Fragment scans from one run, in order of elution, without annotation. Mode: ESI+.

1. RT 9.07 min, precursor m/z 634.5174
195.0965:0.13, 283.2650:0.10, 311.2992:0.05, 333.2397:0.06, 349.2320:0.18, 355.2212:0.05, 578.5151:0.21, 579.5036:0.05, 631.4932:0.38, 631.5846:0.14, 632.4209:0.05, 632.4742:0.21, 632.5665:0.16, 634.5122:1.00

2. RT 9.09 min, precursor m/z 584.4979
252.2692:0.03, 264.2147:0.02, 264.2678:0.31, 265.2705:0.04, 282.2721:0.03, 581.5717:0.05, 582.4475:0.02, 582.5677:0.05, 584.4953:1.00

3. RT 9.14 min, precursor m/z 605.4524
301.2093:0.43, 319.2181:0.16, 321.2206:0.20, 321.2439:0.23, 323.1950:0.20, 325.1926:0.16, 325.2149:0.20, 327.2251:0.49, 328.2289:0.16, 351.2210:0.16, 602.4933:0.16, 602.5958:0.15, 603.4070:0.14, 603.4882:1.00

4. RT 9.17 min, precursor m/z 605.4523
301.2126:0.10, 321.2400:0.19, 322.1996:0.06, 322.2333:0.08, 323.1934:0.29, 325.2110:0.43, 326.2165:0.12, 327.2296:0.21, 349.2099:0.08, 351.2290:0.28, 352.2302:0.08, 546.4910:0.09, 602.5235:0.10, 603.4939:1.00

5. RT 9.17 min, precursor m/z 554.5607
196.1136:0.01, 208.2094:0.02, 226.2130:0.01, 256.2680:0.01, 264.2658:0.03, 275.1953:0.03, 282.2792:0.02, 300.2868:0.01, 301.2130:0.04, 303.2211:0.01, 538.4925:0.01, 552.4184:0.01, 552.5515:0.12, 554.5630:1.00

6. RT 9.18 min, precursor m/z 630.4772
249.1441:0.17, 299.1949:0.16, 325.2097:0.38, 326.2106:0.13, 347.1968:0.19, 349.2165:0.61, 350.2168:0.18, 351.2293:0.12, 353.2141:0.16, 373.2127:0.18, 627.4914:0.16, 628.4989:0.20, 628.5948:0.11, 630.4856:1.00

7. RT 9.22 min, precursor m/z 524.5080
194.1889:0.15, 196.2038:0.10, 208.2056:1.00, 209.2082:0.18, 210.2135:0.06, 222.2252:0.23, 226.2170:0.17, 250.2457:0.21, 251.2490:0.06, 252.2609:0.09, 264.2591:0.12, 506.4944:0.05

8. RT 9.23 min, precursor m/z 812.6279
184.0721:0.08, 502.3016:0.03, 636.5890:0.03, 722.8295:0.04, 812.6291:1.00

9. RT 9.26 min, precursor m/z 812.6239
151.0546:0.02, 184.0737:0.07, 196.2061:0.02, 202.0989:0.02, 274.1244:0.02, 376.1983:0.02, 502.3058:0.02, 636.5944:0.02, 650.5400:0.03, 810.6175:0.03, 812.6250:1.00

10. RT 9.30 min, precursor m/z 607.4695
303.2288:0.06, 308.2879:0.08, 323.1959:0.48, 323.2472:0.08, 324.1971:0.14, 325.2127:0.43, 326.2155:0.12, 327.2283:0.17, 439.1916:0.07, 495.2622:0.06, 604.4994:0.05, 605.5109:0.15, 605.5723:0.05, 607.4734:1.00

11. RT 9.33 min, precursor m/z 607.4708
280.2647:0.08, 303.2289:0.09, 308.2971:0.10, 323.1962:0.40, 323.2576:0.09, 324.1894:0.12, 325.2153:0.44, 327.2281:0.36, 604.4565:0.07, 604.5768:0.09, 605.4814:0.17, 605.5137:0.31, 605.5870:0.09, 607.4692:1.00

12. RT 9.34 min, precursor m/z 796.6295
146.9782:0.01, 184.0763:0.01, 348.2022:0.01, 542.4550:0.02, 542.4890:0.05, 543.5079:0.02, 666.4878:0.03, 667.4982:0.03, 725.5494:0.03, 726.5703:0.02, 793.5822:0.02, 794.4987:0.01, 794.6127:0.01, 796.6304:1.00

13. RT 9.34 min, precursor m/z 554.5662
142.9391:0.22, 144.9362:0.01, 264.2707:0.02, 265.2678:0.02, 299.1880:0.04, 300.1708:0.01, 300.2043:0.01, 301.2123:0.02, 303.2396:0.02, 551.4237:0.01, 551.4655:0.01, 552.4456:0.02, 552.5432:0.08, 554.5663:1.00

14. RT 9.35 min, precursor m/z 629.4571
195.0980:0.09, 325.2148:0.29, 327.2223:0.19, 343.2275:0.07, 344.2527:0.15, 347.1973:1.00, 348.2011:0.23, 349.2092:0.44, 350.2241:0.12, 351.2276:0.17, 560.4958:0.13, 561.5046:0.13, 627.4944:0.33, 627.5456:0.08

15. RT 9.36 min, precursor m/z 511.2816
135.1207:0.05, 142.9384:1.00, 144.9228:0.04, 144.9386:0.05, 160.9526:0.07, 183.9690:0.05, 208.2072:0.13, 508.5768:0.06, 509.5855:0.05

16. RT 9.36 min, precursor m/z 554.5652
142.9372:0.17, 264.2513:0.01, 273.1836:0.01, 276.2225:0.01, 277.2140:0.02, 299.1908:0.06, 302.2508:0.01, 303.1788:0.01, 303.2208:0.03, 551.5472:0.01, 552.3882:0.01, 552.4480:0.02, 552.5496:0.06, 554.5630:1.00

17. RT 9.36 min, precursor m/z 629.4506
325.2094:0.18, 327.2276:0.11, 344.2613:0.13, 347.1945:0.76, 348.2023:0.17, 349.2118:0.73, 350.2131:0.19, 351.2224:0.10, 560.4977:1.00, 561.4415:0.07, 561.5014:0.51, 562.5013:0.09, 626.4940:0.12, 627.4957:0.23

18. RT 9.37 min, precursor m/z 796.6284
542.4884:0.06, 543.2422:0.04, 543.4986:0.03, 560.4121:0.02, 560.4630:0.03, 560.5075:0.03, 666.4807:0.04, 667.4854:0.05, 725.5641:0.04, 726.5244:0.03, 794.5220:0.02, 794.5843:0.04, 794.6329:0.03, 796.6298:1.00

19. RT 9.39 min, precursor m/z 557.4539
554.4587:0.07, 554.5644:1.00, 555.4485:0.06, 555.5671:0.83, 557.4553:0.48

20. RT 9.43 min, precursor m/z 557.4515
277.2179:0.04, 280.2656:0.08, 303.2324:0.05, 554.4408:0.05, 554.5637:1.00, 555.4495:0.04, 555.5688:0.83, 557.4490:0.39

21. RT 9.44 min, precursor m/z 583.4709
196.2110:0.04, 208.2045:0.04, 299.1999:0.12, 300.2014:0.05, 301.2123:0.14, 302.2429:0.04, 303.2306:0.09, 304.2357:0.05, 325.2137:0.04, 580.4645:0.04, 580.5839:0.19, 581.4653:0.05, 581.5828:0.19, 583.4701:1.00

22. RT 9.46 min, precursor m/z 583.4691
264.2675:0.02, 299.1905:0.04, 300.1978:0.02, 301.2129:0.20, 302.2086:0.03, 303.2257:0.07, 305.2383:0.05, 325.2081:0.03, 580.4764:0.02, 580.5759:0.12, 581.4149:0.02, 581.4698:0.03, 581.5740:0.10, 583.4683:1.00

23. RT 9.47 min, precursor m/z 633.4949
303.2311:0.10, 348.2020:0.14, 349.2056:0.51, 350.2430:0.22, 351.2259:0.15, 353.2495:0.11, 562.5006:0.18, 563.5117:0.13, 630.5396:0.12, 630.5966:0.32, 631.4731:0.13, 631.5254:0.17, 631.5925:0.26, 633.4966:1.00

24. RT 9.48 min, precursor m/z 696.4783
347.1892:0.05, 411.2339:0.04, 560.3967:0.08, 560.4977:1.00, 561.5022:0.43, 562.5056:0.06, 693.5488:0.11, 694.5656:0.04

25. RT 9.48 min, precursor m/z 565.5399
252.2676:0.15, 262.2535:0.19, 263.2554:0.05, 264.2674:1.00, 265.2712:0.22, 280.2668:0.06, 282.2733:0.13, 562.5073:0.16, 563.5015:0.04

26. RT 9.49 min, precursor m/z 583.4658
264.2626:0.02, 299.1831:0.03, 301.2101:0.18, 302.2204:0.05, 303.2269:0.11, 304.2233:0.02, 305.2441:0.02, 306.2770:0.06, 325.2139:0.06, 328.2458:0.03, 580.5704:0.14, 581.4169:0.04, 581.5837:0.10, 583.4684:1.00

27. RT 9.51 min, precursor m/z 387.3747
121.0707:0.03, 151.1267:0.03, 179.1486:0.11, 192.1636:0.04, 205.1590:0.03, 220.1878:0.03, 303.2635:0.04, 327.0750:0.03, 331.2966:0.08, 332.3203:0.04, 360.3619:0.04, 372.3593:0.06, 385.2864:0.04, 387.3714:1.00

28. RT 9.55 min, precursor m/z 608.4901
304.2630:0.08, 308.3002:0.05, 323.1902:0.41, 324.1942:0.13, 325.2079:1.00, 326.2093:0.39, 327.2232:0.55, 328.2322:0.15, 329.2303:0.08, 351.2285:0.07, 605.4437:0.08, 606.4078:0.09, 606.4570:0.17, 606.5403:0.70

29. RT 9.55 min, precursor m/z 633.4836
327.2248:0.69, 328.2302:0.36, 347.1912:0.13, 348.1995:0.23, 349.2054:1.00, 350.2115:0.30, 351.2267:0.97, 352.2318:0.25, 355.2325:0.10, 562.5129:0.24, 563.5279:0.23, 630.5700:0.16, 631.4669:0.43, 631.5864:0.20

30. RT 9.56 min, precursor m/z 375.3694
135.0879:0.02, 137.1053:0.02, 150.1164:0.05, 164.1343:0.02, 165.1327:0.11, 178.1481:0.04, 179.1527:0.03, 304.2867:0.04, 319.2606:0.03, 319.3112:0.14, 320.3260:0.02, 373.2206:0.03, 373.3537:0.03, 375.3677:1.00

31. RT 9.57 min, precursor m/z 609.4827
304.2618:0.04, 305.2442:0.07, 323.1945:0.05, 324.1906:0.05, 325.2111:0.25, 326.2162:0.11, 327.2286:0.36, 328.2249:0.09, 606.4630:0.03, 606.5377:0.16, 607.4732:0.07, 607.5334:0.10, 607.6010:0.04, 609.4871:1.00

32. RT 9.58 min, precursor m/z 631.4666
327.2257:0.64, 328.2260:0.14, 347.1491:0.06, 347.1934:0.26, 349.2097:1.00, 350.2115:0.18, 351.2234:0.26, 352.2296:0.08, 560.4904:0.14, 561.4910:0.08, 562.5133:0.59, 563.5190:0.17, 629.5203:0.09, 631.4653:0.26

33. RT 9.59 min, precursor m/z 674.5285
323.1940:1.00, 324.1944:0.25, 325.2101:0.30, 326.2184:0.08, 327.2272:0.76, 328.2307:0.18, 604.4935:0.07, 604.5380:0.11, 605.4411:0.13, 606.5449:0.65, 607.5470:0.24, 672.5533:0.09, 672.6049:0.09, 672.6426:0.11

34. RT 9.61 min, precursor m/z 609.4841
304.2568:0.04, 305.2459:0.08, 323.1896:0.15, 324.1964:0.20, 325.1477:0.07, 325.2112:0.43, 326.2128:0.16, 327.2264:0.49, 328.2270:0.14, 351.2054:0.05, 606.5394:0.16, 607.4741:0.05, 607.5331:0.11, 609.4837:1.00

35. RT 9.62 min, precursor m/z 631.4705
327.2237:0.92, 328.2235:0.13, 347.1944:0.33, 349.2107:1.00, 350.2112:0.28, 351.2272:0.29, 560.5031:0.23, 561.5046:0.11, 562.5117:0.80, 563.5208:0.27, 628.5620:0.11, 629.4565:0.11, 629.5150:0.13, 631.4660:0.37

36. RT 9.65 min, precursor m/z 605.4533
301.2074:0.04, 323.1227:0.07, 323.1937:1.00, 324.1971:0.25, 325.2111:0.31, 326.2184:0.04, 327.2265:0.60, 328.2360:0.11, 602.5184:0.07, 603.4628:0.07, 603.5006:0.15, 605.4578:0.06

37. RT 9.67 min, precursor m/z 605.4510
321.2516:0.06, 323.1952:1.00, 324.1708:0.10, 324.1988:0.18, 325.2106:0.36, 326.2147:0.13, 327.2271:0.67, 328.2358:0.09, 349.2128:0.10, 602.5322:0.06, 602.5828:0.06, 603.4927:0.15, 603.5440:0.08, 605.4443:0.06

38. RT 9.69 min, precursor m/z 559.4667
158.9614:0.03, 277.2164:0.10, 278.2095:0.04, 278.2806:0.02, 301.2131:0.02, 305.1516:0.02, 305.2483:0.08, 306.2510:0.02, 328.2342:0.03, 556.5789:0.05, 557.4423:0.10, 557.4947:0.04, 557.5740:0.11, 559.4680:1.00

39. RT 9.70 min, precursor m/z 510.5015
142.9442:0.03, 204.0630:0.02, 219.2188:0.02, 254.2519:0.03, 258.2348:0.02, 282.2813:0.03, 283.2578:0.03, 328.2996:0.02, 496.4441:0.02, 507.3948:0.02, 508.4651:0.04, 508.5258:0.02, 508.5821:0.05, 510.5035:1.00

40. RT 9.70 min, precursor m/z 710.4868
299.1973:0.11, 327.2247:0.09, 574.5179:1.00, 575.5194:0.40, 576.5215:0.09, 581.4489:0.08, 582.4486:0.07, 708.5957:0.06

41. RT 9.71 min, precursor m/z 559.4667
276.2212:0.02, 277.2128:0.09, 278.2122:0.02, 301.2122:0.01, 304.2570:0.02, 305.2458:0.09, 306.2409:0.04, 556.4454:0.01, 556.4863:0.01, 556.5224:0.01, 556.5685:0.02, 557.4395:0.02, 557.5633:0.05, 559.4647:1.00

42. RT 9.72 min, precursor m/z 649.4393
299.1925:0.71, 300.1916:0.12, 327.2237:0.94, 328.2252:0.16, 581.4486:1.00, 582.4527:0.37, 583.4505:0.08, 647.5060:0.05, 647.5799:0.05

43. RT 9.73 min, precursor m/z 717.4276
142.9414:0.05, 164.9106:0.05, 299.1949:0.99, 300.1931:0.11, 327.2263:0.99, 328.2282:0.17, 435.3705:0.05, 581.3432:0.06, 581.4486:1.00, 582.4540:0.43, 583.4576:0.08, 714.5474:0.05, 714.6356:0.06, 715.5223:0.06

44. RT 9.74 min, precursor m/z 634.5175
226.9505:0.05, 327.2264:0.11, 328.2367:0.04, 349.2096:0.09, 350.2160:0.07, 352.2624:0.05, 353.2503:0.07, 355.2269:0.07, 574.5174:0.08, 631.5635:0.04, 631.6007:0.06, 632.5100:0.06, 632.6092:0.05, 634.5161:1.00

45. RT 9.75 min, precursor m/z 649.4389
164.9229:0.06, 264.2662:0.05, 299.1949:0.61, 300.1979:0.18, 327.2252:0.85, 328.2274:0.19, 581.3444:0.07, 581.4552:1.00, 582.4515:0.29, 646.5084:0.06, 646.5487:0.08, 646.6173:0.05, 647.4669:0.09, 647.5373:0.15

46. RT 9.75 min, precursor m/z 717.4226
299.1945:0.70, 325.2098:0.10, 327.2278:0.87, 328.2293:0.18, 438.2939:0.15, 581.4443:1.00, 582.3945:0.13, 582.4493:0.31, 585.4987:0.15, 650.5612:0.37, 651.5677:0.25, 715.5470:0.10, 715.5933:0.12, 715.6909:0.10

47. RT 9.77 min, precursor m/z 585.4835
299.1916:0.04, 300.1954:0.04, 301.2070:0.02, 303.2254:0.19, 304.2293:0.03, 305.2452:0.09, 306.2378:0.01, 327.2260:0.05, 328.2241:0.03, 582.4475:0.02, 582.5872:0.03, 583.4637:0.03, 583.5881:0.05, 585.4801:1.00

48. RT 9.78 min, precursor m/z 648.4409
264.2636:0.12, 299.1950:0.24, 327.2292:0.24, 365.2442:0.25, 581.4473:1.00, 582.4474:0.30, 607.4572:0.20, 645.4991:0.20, 645.5373:0.20, 645.5919:0.12, 646.4957:0.21, 646.5687:0.16, 646.6298:0.19, 648.4337:0.32

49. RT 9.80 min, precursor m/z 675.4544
149.1280:0.05, 323.1967:0.05, 325.2087:0.98, 326.2141:0.28, 327.2248:0.84, 328.2296:0.23, 391.2758:0.05, 607.4650:1.00, 608.4694:0.45, 609.4698:0.08, 672.6091:0.08, 673.5175:0.10, 673.5820:0.16

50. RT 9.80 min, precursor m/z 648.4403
299.1939:0.14, 325.2120:0.16, 327.2275:0.18, 365.2477:0.27, 366.2430:0.10, 581.4527:1.00, 582.4565:0.39, 583.4536:0.10, 645.4852:0.16, 645.5365:0.20, 646.4619:0.10, 646.5004:0.14, 646.5641:0.19, 648.4454:0.35

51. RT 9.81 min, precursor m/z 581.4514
280.2670:0.09, 299.1955:1.00, 300.2033:0.18, 301.2089:0.26, 302.2451:0.09, 303.2274:0.23, 304.2570:0.15, 325.2106:0.43, 326.2071:0.13, 327.2226:0.99, 328.2320:0.28, 329.2281:0.09, 578.5563:0.11, 581.4456:0.54

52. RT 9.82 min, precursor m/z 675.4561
325.1184:0.04, 325.2107:1.00, 326.2153:0.17, 327.2252:0.90, 328.2299:0.16, 391.2732:0.08, 393.3002:0.05, 607.4707:0.99, 608.4555:0.28, 609.4553:0.06, 672.5232:0.04, 673.4779:0.05, 673.5581:0.11, 673.6182:0.12

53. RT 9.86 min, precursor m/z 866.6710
143.1291:0.02, 199.0902:0.02, 199.1255:0.04, 201.1027:0.02, 202.1442:0.02, 202.1860:0.02, 204.1147:0.02, 206.1170:0.02, 206.1507:0.03, 327.2251:0.02, 607.4308:0.04, 607.4863:0.04, 686.4534:0.02, 866.6716:1.00

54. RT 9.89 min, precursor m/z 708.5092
184.0710:0.37, 185.0766:0.13, 495.2660:1.00, 496.2623:0.27, 551.3282:0.92, 552.3367:0.48, 576.5345:0.14, 607.3889:0.93, 608.3920:0.35, 663.4556:0.36, 664.4609:0.38, 665.4383:0.13, 705.5698:0.13, 706.6104:0.18

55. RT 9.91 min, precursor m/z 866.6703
202.1517:0.03, 206.1209:0.03, 301.1576:0.03, 303.2377:0.03, 327.2071:0.04, 588.5417:0.04, 607.4717:0.03, 608.4751:0.05, 668.4930:0.03, 727.6277:0.03, 863.6365:0.02, 864.6561:0.03, 864.7262:0.03, 866.6667:1.00

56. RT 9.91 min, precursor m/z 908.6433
216.9204:0.05, 226.9515:0.10, 243.1272:0.05, 247.1643:0.11, 249.1514:0.10, 250.1810:0.05, 303.2311:0.06, 585.4894:0.11, 840.5223:0.07, 840.6519:1.00, 841.6672:0.48, 842.5867:0.09, 842.6740:0.09, 905.6970:0.08

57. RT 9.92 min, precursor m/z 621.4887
253.1029:0.16, 317.2362:0.14, 325.2095:0.21, 326.2182:0.13, 327.2276:0.20, 475.9865:0.14, 477.9669:0.23, 539.9988:0.48, 558.0171:0.18, 618.5147:0.16, 618.5803:0.17, 619.5119:0.25, 619.6062:0.17, 621.4854:1.00

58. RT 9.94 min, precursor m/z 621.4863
327.2230:0.28, 363.2153:0.14, 415.9713:0.15, 477.9728:0.26, 540.0040:0.75, 541.0050:0.21, 557.9922:0.21, 558.0175:0.24, 618.4915:0.34, 618.5333:0.30, 619.4727:0.21, 619.5283:0.41, 619.6132:0.20, 621.4940:1.00

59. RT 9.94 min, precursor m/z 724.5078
588.5322:0.22, 589.5348:0.10, 685.4346:1.00, 686.4372:0.38, 687.4417:0.05

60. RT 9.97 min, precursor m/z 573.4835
208.1333:0.04, 264.2617:0.05, 320.2884:0.05, 328.1786:0.06, 487.4149:0.04, 516.5346:0.08, 535.4069:0.06, 569.5936:0.05, 570.4999:0.06, 570.5854:0.45, 571.4324:0.05, 571.5552:0.25, 571.5978:0.44, 573.4817:1.00

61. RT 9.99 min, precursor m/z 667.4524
311.2918:0.64, 312.2645:0.12, 325.2113:0.28, 327.2263:0.23, 389.2452:0.15, 447.2899:0.12, 501.3141:0.14, 596.4675:0.30, 600.5308:0.13, 664.5064:0.15, 664.5602:0.28, 664.6146:0.14, 665.5391:0.29, 667.4485:1.00

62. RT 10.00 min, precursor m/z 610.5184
270.9746:0.11, 303.2334:0.10, 325.2069:0.84, 326.2159:0.19, 327.1795:0.09, 327.2232:0.77, 328.2295:0.34, 329.2299:0.10, 355.0600:0.09, 607.4932:0.07, 608.4741:0.08, 608.5223:0.08, 608.6226:0.12, 610.5093:1.00

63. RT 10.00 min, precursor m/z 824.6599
226.9591:0.04, 327.2192:0.03, 474.2937:0.05, 588.4986:0.06, 588.5281:0.07, 589.5374:0.02, 685.4250:0.06, 686.4510:0.03, 702.6172:0.03, 756.5502:0.03, 822.5991:0.04, 822.6943:0.03, 822.7555:0.03, 824.6574:1.00

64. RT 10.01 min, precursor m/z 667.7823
175.1355:0.08, 311.2919:0.31, 312.2798:0.07, 351.2293:0.06, 438.7923:0.06, 596.4688:0.07, 599.4825:0.09, 600.5309:0.08, 601.4259:0.07, 664.4872:0.07, 664.5881:0.07, 665.5411:0.15, 665.5989:0.15, 667.7862:1.00

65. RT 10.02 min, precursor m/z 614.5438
176.1518:0.02, 208.2032:0.04, 217.0658:0.02, 264.2675:0.10, 327.2249:0.03, 344.2082:0.03, 451.2764:0.03, 611.4780:0.06, 611.5294:0.06, 612.4119:0.03, 612.4954:0.06, 612.5489:0.08, 612.6105:0.05, 614.5433:1.00

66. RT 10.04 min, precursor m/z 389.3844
123.0901:0.03, 135.0957:0.02, 151.1242:0.02, 164.1336:0.04, 165.1375:0.03, 179.1558:0.23, 180.1593:0.02, 193.1645:0.03, 319.3008:0.03, 333.3257:0.10, 349.0670:0.02, 374.3079:0.02, 374.3646:0.07, 389.3858:1.00

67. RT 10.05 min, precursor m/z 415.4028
164.1339:0.09, 178.1497:0.04, 179.1543:0.19, 180.1522:0.03, 193.1760:0.03, 207.1893:0.02, 219.1812:0.02, 233.1927:0.03, 290.2621:0.02, 291.2361:0.02, 359.3257:0.03, 400.3740:0.03, 413.3171:0.03, 415.4041:1.00

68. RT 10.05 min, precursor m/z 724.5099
146.9812:0.09, 542.4861:0.23, 543.4974:0.10, 588.5316:0.83, 589.5272:0.32, 590.5369:0.07, 666.4535:0.11, 666.4834:0.12, 667.4755:0.08, 685.2072:0.05, 685.4329:1.00, 686.4390:0.37, 687.4385:0.07, 722.5828:0.06

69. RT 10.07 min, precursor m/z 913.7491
158.9601:0.07, 216.9222:0.05, 226.9549:0.10, 321.2434:0.05, 588.5221:0.08, 588.5611:0.04, 615.4947:0.18, 616.4990:0.08, 657.5135:0.11, 658.5204:0.05, 841.6671:0.06, 848.6587:0.11, 911.7054:0.06, 913.7481:1.00

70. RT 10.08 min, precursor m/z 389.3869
151.1212:0.11, 163.1360:0.03, 164.1361:0.05, 165.1402:0.06, 179.1541:0.16, 193.1748:0.05, 327.0853:0.05, 333.3011:0.04, 333.3299:0.12, 347.3267:0.03, 374.3535:0.03, 376.3593:0.03, 387.0781:0.03, 389.3877:1.00

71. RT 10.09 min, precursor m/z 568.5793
158.9638:0.04, 196.2016:0.03, 208.2031:0.15, 209.2061:0.06, 226.2146:0.06, 226.9490:0.04, 236.2369:0.04, 252.2663:0.04, 264.2666:0.25, 265.2687:0.04, 282.2736:0.04, 566.4676:0.02, 566.5627:0.16, 568.5803:1.00

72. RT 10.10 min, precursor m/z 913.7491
158.9561:0.04, 226.9450:0.12, 321.2411:0.09, 588.5218:0.06, 589.5540:0.03, 615.4968:0.12, 657.5001:0.10, 658.4849:0.05, 841.6520:0.06, 848.6241:0.10, 848.6562:0.12, 849.6653:0.08, 911.7089:0.06, 913.7510:1.00

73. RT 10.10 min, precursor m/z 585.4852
219.0483:0.06, 301.2075:0.10, 302.2127:0.06, 302.2433:0.06, 303.2249:0.18, 305.2307:0.06, 444.3602:0.08, 565.5347:0.06, 582.5271:0.23, 582.5981:1.00, 583.4495:0.09, 583.4973:0.14, 583.5976:0.80, 585.4897:0.29

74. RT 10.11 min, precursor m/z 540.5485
123.0921:0.03, 200.9535:0.07, 208.2053:0.06, 256.2640:0.05, 265.2527:0.04, 523.4954:0.04, 537.2603:0.04, 537.4500:0.04, 537.5893:0.03, 537.6285:0.06, 538.4116:0.05, 538.4460:0.08, 538.5449:0.16, 540.5460:1.00

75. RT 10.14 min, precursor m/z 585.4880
226.9507:0.07, 301.1694:0.06, 301.2095:0.24, 304.2562:0.08, 305.2560:0.06, 327.2285:0.18, 567.4127:0.08, 582.4732:0.08, 582.5891:0.80, 583.4564:0.15, 583.5037:0.22, 583.5367:0.27, 583.6006:1.00, 585.4847:0.16

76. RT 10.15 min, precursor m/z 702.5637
184.0724:0.80, 185.0739:0.06, 567.4736:0.04, 632.5517:0.10, 634.5706:1.00, 635.4658:0.04, 635.5769:0.42, 636.5801:0.08, 700.5759:0.05

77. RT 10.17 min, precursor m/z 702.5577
184.0735:0.67, 226.9503:0.05, 632.5543:0.14, 633.5688:0.08, 634.5690:1.00, 635.5728:0.39, 636.5670:0.07, 700.5675:0.06

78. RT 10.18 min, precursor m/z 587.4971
301.2107:0.09, 303.2305:0.03, 305.2002:0.03, 305.2480:0.16, 306.2508:0.07, 327.2317:0.04, 328.1956:0.03, 329.2169:0.04, 584.5020:0.03, 584.5966:0.08, 585.4569:0.06, 585.5167:0.12, 585.6073:0.05, 587.4989:1.00

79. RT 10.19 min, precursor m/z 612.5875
264.2650:0.10, 265.2540:0.06, 282.2795:0.08, 283.2860:0.06, 300.2812:0.07, 318.2999:0.05, 327.2249:1.00, 328.2279:0.49, 594.5878:0.08, 609.4757:0.14, 610.4748:0.18

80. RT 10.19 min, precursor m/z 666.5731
301.1961:0.08, 311.2871:0.38, 327.2251:1.00, 328.1919:0.08, 329.2393:0.11, 369.3419:0.08, 597.4985:0.09, 609.4749:0.23, 610.4501:0.19, 610.4865:0.14, 663.5465:0.26, 664.5486:0.22, 664.5878:0.14, 666.5748:0.88

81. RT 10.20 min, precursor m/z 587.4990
301.2050:0.02, 302.2164:0.03, 303.2272:0.01, 305.2442:0.14, 306.2450:0.03, 307.2487:0.01, 327.2272:0.03, 328.2125:0.02, 328.2346:0.02, 584.6078:0.02, 585.4584:0.02, 585.5240:0.01, 585.5878:0.02, 587.4974:1.00

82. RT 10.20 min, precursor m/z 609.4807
327.2243:1.00, 328.2286:0.20, 609.4781:0.20

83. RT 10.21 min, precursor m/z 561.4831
264.2563:0.06, 265.2561:0.05, 279.2270:0.09, 305.2209:0.03, 305.2502:0.22, 307.2587:0.04, 490.4944:0.04, 529.5292:0.04, 558.5789:0.04, 559.4034:0.03, 559.4766:0.04, 559.5170:0.08, 559.5692:0.04, 561.4787:1.00

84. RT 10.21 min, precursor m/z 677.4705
327.2244:1.00, 328.2292:0.17, 609.4830:0.47, 610.4871:0.18

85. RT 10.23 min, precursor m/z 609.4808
327.2253:1.00, 328.2279:0.19, 609.4825:0.16

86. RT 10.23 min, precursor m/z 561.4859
111.0789:0.03, 247.2310:0.03, 264.2658:0.18, 265.2537:0.05, 268.2982:0.04, 276.2249:0.03, 278.2812:0.03, 279.2215:0.04, 282.2806:0.06, 305.2468:0.11, 559.4641:0.06, 559.5187:0.04, 559.5828:0.05, 561.4862:1.00

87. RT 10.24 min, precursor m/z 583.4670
264.2655:0.34, 265.2738:0.14, 278.2824:0.18, 282.2794:0.11, 301.2104:0.74, 302.2144:0.10, 305.2449:0.21, 327.2232:1.00, 328.2306:0.21, 580.5468:0.11, 580.5849:0.11, 581.4459:0.10, 581.5842:0.10, 583.4612:0.41

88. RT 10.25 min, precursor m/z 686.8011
267.1713:0.03, 313.1978:0.04, 351.2204:0.04, 505.3441:0.04, 563.3838:0.05, 616.5892:0.04, 679.4553:0.03, 683.5424:0.08, 683.6042:0.04, 684.4110:0.04, 684.5396:0.08, 684.5897:0.13, 685.2947:0.04, 686.7997:1.00

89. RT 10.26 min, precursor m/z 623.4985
203.0226:0.07, 264.2660:0.19, 265.2692:0.05, 319.2676:0.06, 327.2285:0.37, 339.2395:0.08, 477.9893:0.09, 540.0047:0.21, 620.5120:0.06, 621.5045:0.07, 621.5433:0.11, 621.6072:0.06, 621.9274:0.12, 623.5002:1.00

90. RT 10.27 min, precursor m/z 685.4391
438.2871:0.05, 447.2905:0.07, 448.3010:0.05, 525.8511:0.06, 616.5808:0.05, 621.3901:0.07, 621.4241:0.07, 681.5490:0.08, 682.5361:0.09, 682.6147:0.07, 683.4510:0.06, 683.4993:0.08, 683.5826:0.16, 685.4418:1.00

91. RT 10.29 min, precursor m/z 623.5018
264.2621:0.17, 327.2275:0.21, 328.2245:0.11, 331.9474:0.09, 339.2298:0.07, 393.9774:0.06, 413.9823:0.07, 475.9911:0.11, 477.9696:0.07, 540.0126:0.19, 558.0173:0.10, 620.5380:0.15, 621.5723:0.09, 623.5037:1.00

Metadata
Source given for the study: animalia
Mass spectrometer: maXis
Preparation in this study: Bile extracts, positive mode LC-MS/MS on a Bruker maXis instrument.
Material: bile
Method: positive mode LC-MS/MS, maXis
Dataset: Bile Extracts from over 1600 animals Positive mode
